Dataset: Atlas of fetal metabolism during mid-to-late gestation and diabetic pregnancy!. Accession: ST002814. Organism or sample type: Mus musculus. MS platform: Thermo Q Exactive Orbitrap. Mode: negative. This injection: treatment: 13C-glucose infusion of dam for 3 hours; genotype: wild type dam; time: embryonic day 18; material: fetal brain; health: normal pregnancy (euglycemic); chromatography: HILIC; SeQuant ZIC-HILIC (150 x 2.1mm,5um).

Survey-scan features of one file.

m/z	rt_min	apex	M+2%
160.9608	9.78	3.7e4	-
341.1082	9.78	3.3e4	-
282.0284	9.78	2.8e4	-
302.0641	9.78	2.4e4	-
220.9824	9.78	2.3e4	-
99.0073	9.78	1.3e4	-
157.0606	9.78	1.2e4	-
500.0816	9.83	1.1e5	-
566.1218	9.83	1.0e5	-
569.1318	9.83	8.5e4	-
205.0342	9.83	5.6e4	-
281.0035	9.83	3.2e4	-
401.1464	9.83	3.0e4	-
296.0072	9.83	2.6e4	-
615.2577	9.83	1.8e4	-
443.0154	9.88	1.7e5	21
303.0646	9.88	1.6e5	-
302.9396	9.88	1.4e5	-
303.0683	9.88	1.2e5	-
545.1485	9.88	1.2e5	-
810.0779	9.88	9.0e4	-
182.9550	9.88	8.8e4	-
513.1205	9.88	8.0e4	-
415.5196	9.88	7.4e4	-
832.0539	9.88	7.3e4	-
130.5331	9.88	7.1e4	-
200.0553	9.88	7.1e4	-
108.0365	9.88	6.4e4	-
479.0364	9.88	5.9e4	-
244.0455	9.88	5.5e4	-
303.0082	9.88	4.9e4	-
274.1403	9.88	4.9e4	-
303.1539	9.88	3.9e4	-
406.1819	9.88	3.8e4	-
401.2701	9.88	3.4e4	-
408.0890	9.88	3.4e4	-
585.0938	9.88	2.9e4	-
155.0445	9.88	2.7e4	-
226.0347	9.88	2.4e4	-
284.9443	9.88	2.2e4	-
96.9934	9.88	1.8e4	-
349.0533	9.88	1.8e4	-
466.0834	9.88	1.3e4	-
171.0764	9.88	1.2e4	-
492.0851	9.94	1.6e5	-
629.1560	9.94	1.6e5	-
495.1093	9.94	1.5e5	-
187.9945	9.94	7.4e4	-
444.1015	9.94	6.8e4	-
129.0418	9.94	6.4e4	-
727.1319	9.94	6.3e4	-
475.0856	9.94	5.5e4	-
121.5181	9.94	5.5e4	-
75.7708	9.94	5.4e4	-
459.0646	9.94	5.0e4	-
156.0289	9.94	3.8e4	-
443.0967	9.94	2.9e4	-
485.0335	9.94	2.7e4	-
401.0812	9.94	2.7e4	-
182.9459	9.94	2.5e4	-
426.5105	9.94	2.2e4	-
629.2733	9.94	2.2e4	-
827.2656	9.94	2.1e4	-
156.0654	9.94	1.9e4	-
122.0315	9.94	1.4e4	-
254.2484	9.94	1.4e4	-
441.0810	9.94	1.1e4	-
423.0415	9.99	1.5e5	-
303.1365	9.99	1.3e5	-
347.0465	9.99	8.1e4	-
94.9916	9.99	5.8e4	-
706.1008	9.99	5.7e4	-
341.0294	9.99	5.7e4	-
325.0523	9.99	5.6e4	-
341.0384	9.99	4.9e4	-
514.1698	9.99	4.2e4	-
381.0602	9.99	3.2e4	-
521.0191	9.99	3.1e4	-
285.0188	9.99	1.8e4	-
428.0969	9.99	1.8e4	-
439.0055	9.99	1.8e4	-
365.0446	9.99	1.6e4	-
643.1177	9.99	1.6e4	-
303.0259	10.05	1.2e5	-
182.9361	10.05	9.6e4	-
288.0831	10.05	9.3e4	-
593.1572	10.05	7.2e4	-
201.1348	10.05	6.1e4	-
194.9048	10.05	5.4e4	-
263.0414	10.05	3.7e4	-
387.0445	10.05	3.1e4	-
149.0078	10.05	2.0e4	-
361.0176	10.05	1.6e4	-
172.0240	10.05	1.5e4	-
206.9666	10.05	1.4e4	-
271.0567	10.11	1.2e5	-
182.9874	10.11	8.0e4	-
168.9800	10.11	7.1e4	-
184.9669	10.11	4.9e4	-
136.9608	10.11	3.8e4	-
338.0654	10.11	3.6e4	-
184.9333	10.11	3.6e4	-
423.9921	10.11	2.6e4	-
195.0069	10.11	2.3e4	-
184.9530	10.11	2.3e4	-
94.9692	10.11	2.1e4	-
144.0289	10.11	1.4e4	-
535.0831	10.16	1.8e5	-
744.0825	10.16	8.7e4	-
183.0307	10.16	7.5e4	-
371.5373	10.16	5.3e4	-
380.0143	10.16	3.8e4	-
356.3866	10.16	2.5e4	-
143.0336	10.16	1.5e4	-
236.9873	10.16	1.3e4	-
308.0819	10.16	1.2e4	-
175.9975	10.21	6.8e4	-
313.0035	10.21	5.8e4	-
318.0934	10.21	4.9e4	-
569.5503	10.21	3.8e4	-
184.8930	10.21	3.5e4	-
298.0231	10.21	2.9e4	-
118.9972	10.21	2.7e4	-
329.0272	10.21	2.6e4	-
580.5409	10.21	2.1e4	-
829.0773	10.21	1.6e4	-
319.0778	10.21	1.3e4	-
248.0228	10.21	1.0e4	-
629.5296	10.21	1.0e4	-
588.0736	10.27	1.6e5	-
731.1015	10.27	1.1e5	-
655.1088	10.27	8.9e4	-
275.0878	10.27	8.1e4	-
259.0125	10.27	7.2e4	-
649.0934	10.27	6.5e4	-
254.9811	10.27	6.5e4	-
667.0632	10.27	5.7e4	47
374.9854	10.27	3.0e4	-
671.0762	10.27	2.9e4	-
822.2316	10.27	2.7e4	-
140.0703	10.27	2.6e4	-
610.7386	10.27	2.5e4	-
747.0685	10.27	2.4e4	-
70.3483	10.27	2.1e4	-
293.5336	10.27	2.1e4	-
677.0911	10.27	2.0e4	-
682.1092	10.27	1.9e4	-
769.0501	10.27	1.2e4	-
204.9979	10.33	1.3e5	-
262.9528	10.33	8.1e4	-
351.0561	10.33	5.4e4	-
210.9713	10.33	4.7e4	-
288.9492	10.33	4.1e4	-
304.0782	10.33	4.0e4	-
252.9237	10.33	4.0e4	-
610.1116	10.33	3.3e4	-
753.0820	10.33	3.2e4	-
200.9853	10.33	2.5e4	-
184.0603	10.33	2.4e4	-
226.9409	10.33	2.0e4	-
274.0565	10.33	2.0e4	-
312.0093	10.33	1.7e4	-
465.9814	10.33	1.3e4	-
209.9750	10.33	1.2e4	-
364.9844	10.33	1.0e4	-
244.9518	10.38	6.8e4	-
229.0459	10.38	5.6e4	-
228.0505	10.38	4.1e4	-
169.9841	10.38	2.7e4	-
186.9641	10.38	2.1e4	-
139.0057	10.38	1.8e4	-
234.9129	10.38	1.8e4	-
116.9816	10.38	1.5e4	-
312.8920	10.38	1.1e4	-
138.9693	10.44	1.6e5	-
390.9805	10.44	3.0e4	-
252.9142	10.49	1.9e5	-
348.9018	10.49	1.5e5	-
196.9222	10.49	1.0e5	-
401.0493	10.49	1.0e5	-
216.9179	10.49	7.7e4	-
308.0474	10.49	6.3e4	-
271.9244	10.49	5.8e4	-
272.9214	10.49	5.7e4	-
158.9332	10.49	5.5e4	-
272.9138	10.49	5.3e4	-
282.9527	10.49	5.3e4	-
404.0422	10.49	4.5e4	-
254.9032	10.49	4.5e4	-
96.9837	10.49	4.1e4	-
330.8914	10.49	3.9e4	-
395.0869	10.49	3.9e4	-
152.9163	10.49	3.4e4	-
136.9387	10.49	2.9e4	-
232.8828	10.49	2.8e4	-
176.9316	10.49	2.8e4	-
238.9002	10.49	2.8e4	-
97.9581	10.49	2.7e4	-
134.9146	10.49	2.1e4	-
224.9054	10.49	2.0e4	-
